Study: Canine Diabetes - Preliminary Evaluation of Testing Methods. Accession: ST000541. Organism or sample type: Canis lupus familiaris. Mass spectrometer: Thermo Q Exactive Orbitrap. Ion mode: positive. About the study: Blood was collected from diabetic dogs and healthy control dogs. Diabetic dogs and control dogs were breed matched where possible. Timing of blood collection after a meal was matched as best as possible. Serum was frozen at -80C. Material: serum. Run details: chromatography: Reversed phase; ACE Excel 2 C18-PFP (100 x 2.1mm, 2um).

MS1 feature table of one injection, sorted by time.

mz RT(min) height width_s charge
142.0975 1.84 1.8e5 3 -
144.1019 1.84 8.1e4 4 -
195.9583 1.85 1.9e5 28 -
110.0600 1.85 1.9e5 4 -
229.1177 1.85 1.9e5 5 -
172.9426 1.85 1.8e5 29 -
147.0650 1.85 1.2e5 4 -
122.5282 1.85 1.0e5 4 -
142.9616 1.86 1.0e5 4 -
190.9529 1.86 8.4e4 25 -
115.0284 1.88 2.8e5 5 -
177.1230 1.88 1.8e5 5 -
138.0522 1.88 1.1e5 5 -
210.0604 1.89 6.3e5 4 -
150.0544 1.89 5.6e5 4 -
129.0181 1.89 4.8e5 4 -
145.5126 1.89 4.3e5 4 -
172.0965 1.89 3.3e5 4 -
147.0286 1.89 2.9e5 4 -
215.0157 1.89 2.8e5 4 1
175.0233 1.89 2.0e5 4 -
154.5178 1.89 1.4e5 4 -
157.0206 1.89 1.4e5 4 -
193.0340 1.89 1.3e5 4 -
157.0131 1.89 9.0e4 4 -
147.0761 1.91 1.9e5 5 -
121.0719 1.93 1.9e5 20 -
176.9803 1.95 1.1e5 48 -
142.9617 1.95 1.1e5 5 -
175.1075 1.96 2.1e5 4 -
187.9639 1.98 8.5e4 62 -
109.0760 1.99 4.0e5 5 -
177.0629 1.99 1.7e5 5 -
138.0427 2.00 6.1e5 4 -
273.0836 2.00 4.2e5 3 -
175.0014 2.00 3.3e5 7 -
109.5204 2.00 3.1e5 5 -
126.5237 2.00 2.1e5 4 -
220.9976 2.00 1.9e5 4 -
183.0510 2.00 1.8e5 4 -
197.9843 2.00 1.4e5 4 -
125.0206 2.00 1.3e5 5 -
117.5186 2.00 1.2e5 4 -
100.5152 2.00 9.6e4 5 -
168.0875 2.00 9.0e4 5 -
121.0282 2.01 1.5e5 5 -
152.0703 2.03 8.0e5 4 1
131.0813 2.06 1.0e6 5 1
161.0239 2.06 3.7e5 4 -
83.0216 2.06 2.2e5 34 -
156.0690 2.06 1.4e5 3 -
121.0318 2.06 1.3e5 3 -
139.0424 2.06 1.3e5 3 -
113.0709 2.06 1.1e5 7 -
91.0243 2.06 1.0e5 37 -
127.5220 2.06 8.7e4 4 -
153.0631 2.07 1.8e5 6 -
192.0684 2.10 1.7e5 4 -
243.0834 2.10 1.4e5 3 -
189.0066 2.11 9.5e5 4 1
113.0309 2.11 8.8e5 4 -
204.9789 2.11 7.7e5 5 1
122.0362 2.11 6.7e5 4 -
105.0546 2.11 5.0e5 4 -
127.0364 2.11 4.5e5 4 -
133.0332 2.11 2.9e5 3 -
207.0171 2.11 2.8e5 5 -
110.5282 2.11 2.2e5 3 -
164.9479 2.11 1.8e5 81 -
149.0182 2.11 1.6e5 4 -
177.0866 2.11 1.1e5 5 -
101.5229 2.11 1.1e5 4 -
193.0283 2.11 1.0e5 4 -
184.0276 2.11 9.5e4 5 -
144.5410 2.11 9.4e4 3 -
167.0288 2.11 8.8e4 4 -
226.0817 2.13 2.3e5 3 -
188.0913 2.14 2.8e5 4 -
130.0861 2.14 1.4e5 14 -
157.0969 2.15 9.3e5 5 1
124.0505 2.15 7.4e5 4 1
280.0895 2.15 7.0e5 8 1
537.1907 2.15 4.7e5 3 1
181.1080 2.15 4.1e5 5 -
182.0300 2.15 2.9e5 4 -
134.0267 2.15 1.9e5 3 -
143.0580 2.15 1.6e5 4 -
397.1684 2.15 1.4e5 4 -
88.5248 2.15 1.3e5 46 -
166.0529 2.15 1.3e5 4 -
142.9621 2.15 1.3e5 12 -
342.0597 2.15 1.3e5 3 -
171.0397 2.15 7.9e4 3 -
97.0076 2.16 1.4e5 61 -
507.1804 2.18 5.3e5 4 -
485.1981 2.18 4.9e5 4 -
146.9373 2.18 1.1e5 54 -
138.0522 2.19 3.7e5 4 -
455.1881 2.19 3.0e5 4 -
139.0753 2.19 1.0e5 79 -
72.0805 2.19 9.3e4 5 -
102.5182 2.19 8.3e4 38 -
83.0603 2.20 8.3e5 13 -
142.0855 2.20 4.0e5 4 -
367.1579 2.20 3.0e5 4 -
87.0934 2.20 2.1e5 4 -
232.0264 2.20 2.1e5 4 -
79.5195 2.20 1.7e5 62 -
75.0312 2.20 1.5e5 5 -
216.0537 2.21 6.1e5 5 -
90.0549 2.21 5.5e5 7 -
263.1959 2.21 4.2e5 3 -
176.0656 2.21 3.4e5 5 -
347.1479 2.21 1.9e5 3 -
432.2371 2.21 1.8e5 3 -
266.0530 2.21 1.6e5 4 -
159.0279 2.21 1.5e5 7 -
124.0337 2.21 1.4e5 7 -
98.0600 2.21 1.3e5 10 -
167.9768 2.21 1.2e5 74 -
176.0906 2.21 7.9e4 6 -
70.0126 2.23 9.9e5 76 -
115.0753 2.23 3.1e5 84 -
263.1595 2.23 1.8e5 4 -
234.0643 2.23 1.5e5 4 -
302.1452 2.23 1.0e5 3 -
190.1177 2.24 1.3e5 4 -
123.0441 2.24 1.0e5 50 -
176.9800 2.25 1.3e5 4 -
208.0635 2.25 8.9e4 4 -
221.0915 2.26 3.4e5 4 -
79.5195 2.26 1.9e5 15 -
230.1238 2.26 9.7e4 4 -
146.0809 2.28 7.4e5 5 -
117.5178 2.28 5.7e5 4 -
108.5125 2.28 5.3e5 5 -
120.0203 2.28 5.1e5 4 -
129.0258 2.28 2.9e5 5 -
174.9911 2.28 2.6e5 5 -
119.0336 2.28 2.2e5 5 -
202.9854 2.28 1.7e5 5 -
213.9789 2.28 1.2e5 4 -
156.9803 2.28 1.0e5 4 -
181.0086 2.28 8.9e4 4 -
109.0317 2.28 8.2e4 3 -
193.0005 2.28 8.2e4 6 -
84.0808 2.29 2.4e5 5 -
141.0154 2.29 1.5e5 4 -
105.0366 2.29 1.4e5 4 -
218.9577 2.29 9.8e4 5 -
198.0073 2.29 9.4e4 4 -
140.0228 2.30 5.8e5 4 -
261.0274 2.30 1.8e5 4 -
151.5308 2.30 9.4e4 3 -
131.0175 2.30 8.9e4 3 -
176.0514 2.31 9.2e5 4 2
142.0385 2.31 7.0e5 4 1
124.0279 2.31 3.6e5 4 -
122.5379 2.31 3.6e5 6 -
167.0291 2.31 2.6e5 5 -
202.0383 2.31 2.0e5 5 -
145.0429 2.31 1.8e5 4 -
230.0331 2.31 1.8e5 6 -
119.5335 2.31 1.8e5 4 -
111.0299 2.31 1.7e5 6 -
233.0594 2.31 1.7e5 4 -
97.9913 2.31 1.6e5 11 -
179.0222 2.31 1.4e5 4 -
184.9922 2.31 1.4e5 5 -
92.5175 2.31 1.4e5 6 -
88.0392 2.31 1.4e5 9 -
191.0398 2.31 1.4e5 6 -
190.0450 2.31 1.3e5 5 -
153.5464 2.31 1.3e5 4 -
173.0291 2.31 1.2e5 5 -
143.0013 2.31 1.2e5 4 -
113.5326 2.31 1.2e5 6 -
165.0336 2.31 1.2e5 5 -
133.5438 2.31 1.0e5 6 -
253.0656 2.31 9.7e4 4 -
131.0410 2.31 8.0e4 4 -
87.0441 2.33 9.5e5 5 1
242.0815 2.33 8.7e5 5 1
101.5229 2.33 8.3e5 6 -
105.0546 2.33 7.6e5 4 -
266.0741 2.33 6.7e5 5 1
149.0183 2.33 4.5e5 4 -
153.0632 2.33 4.3e5 5 -
152.0316 2.33 4.1e5 6 -
113.0708 2.33 4.0e5 6 1
184.0277 2.33 2.7e5 6 -
133.5349 2.33 2.7e5 4 -
293.0537 2.33 2.6e5 4 -
247.0483 2.33 2.4e5 4 -
127.0388 2.33 2.2e5 218 -
193.0285 2.33 2.1e5 6 -
487.1778 2.33 2.1e5 4 -
161.0118 2.33 1.9e5 4 -
166.0173 2.33 1.5e5 6 -
200.0002 2.33 1.5e5 5 -
